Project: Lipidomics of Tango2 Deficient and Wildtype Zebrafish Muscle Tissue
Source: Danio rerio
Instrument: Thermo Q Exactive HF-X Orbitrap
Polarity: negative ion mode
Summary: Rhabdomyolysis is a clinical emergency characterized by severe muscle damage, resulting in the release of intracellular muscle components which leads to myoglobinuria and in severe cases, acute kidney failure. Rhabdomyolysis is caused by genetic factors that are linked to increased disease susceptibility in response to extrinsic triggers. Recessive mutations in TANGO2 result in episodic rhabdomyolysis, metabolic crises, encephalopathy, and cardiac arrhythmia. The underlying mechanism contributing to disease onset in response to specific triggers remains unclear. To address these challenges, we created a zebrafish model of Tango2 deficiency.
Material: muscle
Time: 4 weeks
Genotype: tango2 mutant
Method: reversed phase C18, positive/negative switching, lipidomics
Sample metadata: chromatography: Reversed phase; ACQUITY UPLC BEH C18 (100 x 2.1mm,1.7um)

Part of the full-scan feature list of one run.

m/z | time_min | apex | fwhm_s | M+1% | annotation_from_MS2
1534.101 | 10.01 | 1.5e6 | 13 | 70 |
802.563 | 10.03 | 2.6e8 | 8 | 48 |
742.542 | 10.03 | 1.3e8 | 8 | 46 |
1560.126 | 10.03 | 1.5e7 | 7 | 96 |
1586.142 | 10.03 | 1.0e7 | 6 | 104 |
1643.116 | 10.03 | 3.4e6 | 6 | 88 |
819.552 | 10.03 | 3.2e6 | 8 | 74 |
1622.144 | 10.03 | 2.4e6 | 7 | 87 |
870.550 | 10.03 | 2.2e6 | 9 | 48 |
743.487 | 10.03 | 1.9e6 | 7 | - |
828.579 | 10.05 | 1.0e8 | 8 | 49 |
768.558 | 10.05 | 4.7e7 | 8 | 49 | C43H80NO8P [M-H]-
1612.156 | 10.05 | 2.3e6 | 9 | 93 |
218.915 | 10.05 | 2.1e6 | 13 | - |
818.547 | 10.05 | 1.6e6 | 5 | - |
279.233 | 10.05 | 1.5e6 | 9 | - |
885.553 | 10.07 | 1.1e8 | 8 | 52 |
911.569 | 10.07 | 3.3e6 | 9 | 55 | PI 40:5, C49H85O13P [M-H]-
1522.092 | 10.07 | 3.2e6 | 8 | 95 |
1496.077 | 10.07 | 1.9e6 | 8 | 84 |
1669.133 | 10.07 | 1.6e6 | 7 | 109 |
555.386 | 10.07 | 1.5e6 | 8 | 42 |
649.616 | 10.07 | 1.5e6 | 12 | - |
845.568 | 10.07 | 1.4e6 | 9 | - |
738.511 | 10.09 | 3.1e7 | 8 | 48 |
764.523 | 10.09 | 2.7e7 | 8 | 46 |
1548.106 | 10.09 | 1.6e6 | 9 | 104 |
836.584 | 10.11 | 2.9e7 | 8 | 53 |
777.566 | 10.11 | 6.5e6 | 7 | 28 |
946.622 | 10.11 | 5.6e6 | 7 | 62 |
688.495 | 10.11 | 2.3e6 | 10 | 37 |
780.558 | 10.11 | 1.7e6 | 8 | 69 |
744.567 | 10.14 | 5.5e6 | 5 | 41 |
840.582 | 10.14 | 4.5e6 | 8 | - |
862.601 | 10.14 | 3.2e6 | 8 | 49 |
734.540 | 10.14 | 2.2e6 | 5 | - |
920.569 | 10.14 | 1.3e6 | 8 | 54 |
698.560 | 10.16 | 7.6e6 | 7 | 49 |
842.550 | 10.16 | 2.2e6 | 9 | 60 |
1636.157 | 10.16 | 1.6e6 | 10 | 80 |
852.579 | 10.18 | 9.5e7 | 9 | 53 |
792.558 | 10.18 | 3.8e7 | 9 | 50 | C45H80NO8P [M-H]-
808.554 | 10.18 | 5.4e6 | 8 | 52 |
701.562 | 10.18 | 3.9e6 | 8 | 40 |
761.585 | 10.18 | 3.3e6 | 8 | 45 |
1660.157 | 10.18 | 2.1e6 | 6 | 110 |
869.569 | 10.18 | 1.7e6 | 8 | - |
878.595 | 10.20 | 2.5e7 | 9 | 57 |
861.553 | 10.20 | 1.4e7 | 8 | 46 |
725.563 | 10.20 | 1.0e7 | 8 | 39 |
785.585 | 10.20 | 9.0e6 | 8 | 46 | C43H82N2O8P-
819.579 | 10.20 | 5.1e6 | 9 | - |
1554.093 | 10.20 | 3.0e6 | 5 | 104 |
734.515 | 10.20 | 2.5e6 | 16 | - |
728.571 | 10.20 | 2.1e6 | 8 | 36 |
1580.114 | 10.20 | 1.3e6 | 5 | 124 |
746.516 | 10.22 | 8.5e7 | 8 | 53 |
814.504 | 10.22 | 1.6e6 | 6 | 44 |
327.234 | 10.22 | 1.4e6 | 6 | - |
776.526 | 10.24 | 4.3e7 | 8 | 49 | PE 39:6, C44H76NO8P [M-H]-
772.531 | 10.24 | 3.0e7 | 9 | 66 | C45H76NO7P [M-H]-
714.510 | 10.24 | 2.5e7 | 8 | 42 | PE 34:2, C39H74NO8P [M-H]-
764.550 | 10.24 | 2.2e7 | 6 | 49 |
704.526 | 10.24 | 1.3e7 | 8 | 42 | C38H76NO8P [M-H]-
689.562 | 10.24 | 8.5e6 | 8 | 46 |
749.584 | 10.24 | 7.3e6 | 8 | 42 | SM 34:0;O2, C39H81N2O6P [M+HCOO]-
554.517 | 10.24 | 5.9e6 | 6 | 37 | C34H68NO4-
600.523 | 10.24 | 2.5e6 | 6 | 24 |
1499.117 | 10.24 | 1.7e6 | 6 | 91 |
1530.102 | 10.24 | 1.4e6 | 8 | 110 |
575.540 | 10.26 | 8.0e7 | 8 | 35 |
529.535 | 10.26 | 6.9e7 | 8 | 37 |
797.607 | 10.26 | 5.0e7 | 8 | 46 |
737.586 | 10.26 | 2.6e7 | 8 | 42 |
565.512 | 10.26 | 1.3e7 | 8 | 36 |
574.534 | 10.26 | 4.3e6 | 8 | - |
796.602 | 10.26 | 3.1e6 | 8 | - |
266.250 | 10.26 | 2.7e6 | 8 | - |
592.531 | 10.26 | 2.6e6 | 8 | 31 |
481.513 | 10.26 | 1.8e6 | 6 | - |
736.581 | 10.26 | 1.7e6 | 8 | - |
499.524 | 10.26 | 1.7e6 | 8 | 37 |
643.529 | 10.26 | 1.5e6 | 8 | 51 |
647.601 | 10.26 | 1.3e6 | 14 | 45 |
1524.106 | 10.26 | 1.3e6 | 10 | 78 |
740.526 | 10.28 | 4.2e7 | 8 | 43 | PE 36:3, C41H76NO8P [M-H]-
790.565 | 10.28 | 3.1e7 | 8 | 43 |
730.542 | 10.28 | 1.7e7 | 8 | 46 |
528.528 | 10.28 | 4.7e6 | 6 | - |
841.584 | 10.28 | 2.4e6 | 6 | - |
1548.112 | 10.28 | 1.7e6 | 12 | - |
816.580 | 10.31 | 2.3e7 | 16 | 56 | PC 35:2, C43H82NO8P [M+HCOO]-
756.557 | 10.31 | 1.2e7 | 14 | 50 | C42H80NO8P [M-H]-
654.400 | 10.31 | 2.6e6 | 8 | 45 |
808.515 | 10.31 | 1.7e6 | 27 | 49 |
473.284 | 10.33 | 2.0e6 | 9 | 31 |
834.570 | 10.33 | 1.5e6 | 10 | 34 |
1536.111 | 10.33 | 1.3e6 | 11 | 98 |
748.531 | 10.35 | 1.5e7 | 8 | 49 |
832.514 | 10.35 | 2.7e6 | 9 | 60 |
677.436 | 10.35 | 2.2e6 | 7 | 35 |
736.553 | 10.35 | 1.3e6 | 7 | - |
764.526 | 10.37 | 9.5e7 | 9 | 49 | PE 38:5, C43H76NO8P [M-H]-
911.569 | 10.37 | 7.9e6 | 7 | 55 | PI 40:5, C49H85O13P [M-H]-
752.563 | 10.37 | 2.8e6 | 7 | - |
838.600 | 10.37 | 2.5e6 | 8 | 54 |
850.601 | 10.37 | 2.2e6 | 7 | 53 |
884.607 | 10.37 | 1.8e6 | 8 | 68 |
790.539 | 10.40 | 3.0e7 | 8 | - | PE 40:6, C45H78NO8P [M-H]-
904.611 | 10.40 | 8.3e6 | 8 | 57 |
887.568 | 10.40 | 5.5e6 | 8 | 51 |
812.584 | 10.40 | 5.4e6 | 7 | 60 |
844.590 | 10.40 | 3.5e6 | 7 | 60 |
842.595 | 10.40 | 2.8e6 | 17 | 62 |
661.616 | 10.40 | 1.8e6 | 12 | 64 |
1598.120 | 10.42 | 4.1e6 | 7 | 100 |
1624.140 | 10.42 | 2.6e6 | 8 | 99 |
782.573 | 10.42 | 1.4e6 | 20 | - |
878.594 | 10.44 | 1.6e8 | 6 | 54 |
818.574 | 10.44 | 7.1e7 | 6 | 51 |
854.595 | 10.44 | 9.5e6 | 6 | 48 | PC 38:4, C46H84NO8P [M+HCOO]-
591.574 | 10.44 | 8.3e6 | 8 | 38 |
866.594 | 10.44 | 7.7e6 | 13 | 56 |
1712.189 | 10.44 | 4.8e6 | 6 | 122 |
794.573 | 10.44 | 4.2e6 | 9 | 53 | C45H82NO8P [M-H]-
868.563 | 10.44 | 3.4e6 | 6 | 56 |
895.585 | 10.44 | 2.7e6 | 6 | 46 |
899.569 | 10.44 | 2.5e6 | 9 | 47 |
946.582 | 10.44 | 2.3e6 | 8 | 55 |
1650.173 | 10.44 | 1.8e6 | 6 | 79 |
700.576 | 10.44 | 1.3e6 | 6 | - |
1543.150 | 10.46 | 6.3e6 | 5 | 97 |
1574.123 | 10.46 | 1.4e6 | 8 | 125 |
709.554 | 10.48 | 1.1e8 | 8 | 41 |
740.526 | 10.48 | 2.9e7 | 8 | 50 | PE 36:3, C41H76NO8P [M-H]-
760.531 | 10.48 | 1.8e7 | 6 | 50 | C44H76NO7P [M-H]-
708.548 | 10.48 | 6.8e6 | 8 | - |
777.540 | 10.48 | 2.5e6 | 6 | - |
1420.115 | 10.48 | 1.7e6 | 5 | 71 |
747.499 | 10.48 | 1.5e6 | 41 | - |
884.584 | 10.48 | 1.4e6 | 4 | - |
722.516 | 10.50 | 1.7e7 | 6 | 44 | C41H74NO7P [M-H]-
834.532 | 10.50 | 1.3e7 | 46 | 50 | C46H78NO10P [M-H]-
752.526 | 10.50 | 8.3e6 | 8 | - | PE 37:4, C42H76NO8P [M-H]-
753.539 | 10.50 | 4.2e6 | 22 | - |
702.513 | 10.50 | 2.5e6 | 14 | 47 |
906.623 | 10.50 | 2.5e6 | 12 | 61 |
621.585 | 10.50 | 2.5e6 | 8 | 42 | C40H77O4-
568.533 | 10.50 | 1.5e6 | 9 | 43 |
728.526 | 10.52 | 5.2e6 | 13 | 50 | PE 35:2, C40H76NO8P [M-H]-
788.585 | 10.55 | 3.8e6 | 7 | 52 |
728.563 | 10.55 | 2.0e6 | 7 | 42 |
836.585 | 10.55 | 1.8e6 | 8 | - |
872.606 | 10.57 | 9.2e6 | 7 | 61 |
812.584 | 10.57 | 3.4e6 | 7 | 64 |
898.621 | 10.59 | 1.2e7 | 7 | 47 |
816.556 | 10.59 | 9.6e6 | 7 | 53 | PE 42:7, C47H80NO8P [M-H]-
838.600 | 10.59 | 6.1e6 | 12 | 66 |
796.550 | 10.59 | 2.5e6 | 14 | 56 |
1604.067 | 10.59 | 1.6e6 | 5 | - |
770.536 | 10.59 | 1.4e6 | 11 | 55 |
858.530 | 10.61 | 5.7e6 | 8 | 63 |
842.555 | 10.61 | 3.1e6 | 8 | 40 |
218.912 | 10.61 | 2.6e6 | 7 | - |
977.476 | 10.61 | 2.4e6 | 8 | 73 |
890.467 | 10.61 | 1.6e6 | 7 | 59 |
790.542 | 10.64 | 4.6e8 | 8 | 51 |
1524.105 | 10.64 | 2.0e7 | 7 | 92 |
1582.087 | 10.64 | 1.2e7 | 7 | 116 |
1576.136 | 10.64 | 4.8e6 | 8 | 76 |
701.514 | 10.64 | 4.7e6 | 8 | - |
327.233 | 10.64 | 2.5e6 | 8 | - |
480.311 | 10.64 | 2.1e6 | 9 | - |
935.469 | 10.64 | 1.3e6 | 7 | - |
778.563 | 10.66 | 1.4e8 | 8 | 47 |
718.541 | 10.66 | 7.1e7 | 8 | 47 |
1550.121 | 10.66 | 3.6e7 | 8 | 101 |
1512.126 | 10.66 | 4.0e6 | 7 | 97 |
255.233 | 10.66 | 2.3e6 | 8 | - |
768.534 | 10.66 | 1.6e6 | 8 | - |
698.514 | 10.66 | 1.6e6 | 8 | - |
1600.140 | 10.66 | 1.5e6 | 7 | 148 |
605.590 | 10.66 | 1.3e6 | 8 | 41 |
804.579 | 10.68 | 4.3e8 | 8 | 49 |
744.557 | 10.68 | 2.1e8 | 8 | 46 |
1564.157 | 10.68 | 3.6e7 | 7 | 97 |
1538.142 | 10.68 | 1.9e7 | 7 | 100 |
854.594 | 10.68 | 1.8e7 | 8 | 55 |
794.575 | 10.68 | 6.1e6 | 5 | 47 |
281.249 | 10.68 | 3.5e6 | 8 | 16 |
745.505 | 10.68 | 2.9e6 | 9 | 45 |
881.612 | 10.68 | 2.1e6 | 7 | - |
1614.174 | 10.68 | 2.1e6 | 8 | 152 |
1590.173 | 10.70 | 7.9e6 | 8 | 100 |
872.565 | 10.70 | 2.7e6 | 12 | 50 |
218.907 | 10.70 | 2.2e6 | 20 | - |
1581.145 | 10.70 | 1.3e6 | 6 | - |
794.548 | 10.72 | 3.8e6 | 13 | 60 |
821.568 | 10.72 | 3.5e6 | 13 | 50 |
1632.151 | 10.72 | 1.3e6 | 10 | 137 |
